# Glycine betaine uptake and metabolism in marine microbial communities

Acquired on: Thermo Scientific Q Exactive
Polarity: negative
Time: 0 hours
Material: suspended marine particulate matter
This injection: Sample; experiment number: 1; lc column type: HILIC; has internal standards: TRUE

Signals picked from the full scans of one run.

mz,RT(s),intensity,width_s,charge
96.055,1018,3.4e5,13,-
178.061,1018,3.2e5,8,-
89.013,1018,3.1e5,14,-
225.089,1018,3.1e5,14,-
174.067,1018,3.0e5,9,-
200.093,1018,2.9e5,12,-
183.067,1018,2.8e5,13,-
199.062,1018,2.7e5,6,-
191.057,1018,2.7e5,25,-
108.055,1018,2.5e5,13,-
158.046,1018,2.4e5,14,-
161.082,1018,2.4e5,8,-
135.066,1018,2.3e5,16,-
174.078,1018,2.3e5,10,-
138.030,1018,2.2e5,9,-
179.057,1018,2.2e5,9,-
117.019,1018,2.2e5,29,-
147.030,1018,2.2e5,16,-
199.073,1018,2.1e5,8,-
226.073,1018,2.1e5,8,-
217.073,1018,2.1e5,9,-
191.093,1018,2.1e5,13,-
243.100,1018,2.1e5,12,-
205.073,1018,2.1e5,21,-
237.089,1018,2.0e5,8,-
151.062,1018,2.0e5,7,-
160.062,1018,2.0e5,10,-
214.080,1018,1.9e5,47,-
120.019,1018,1.9e5,13,-
200.057,1018,1.9e5,13,-
239.105,1018,1.6e5,12,-
176.082,1018,1.5e5,7,-
126.030,1018,1.1e5,7,-
94.992,1018,9.8e4,6,-
129.030,1019,1.1e5,10,-
214.933,1020,1.1e5,6,-
82.029,1021,9.1e5,5,-
99.019,1021,4.7e5,8,-
166.061,1021,3.4e5,15,-
69.008,1021,2.7e5,16,-
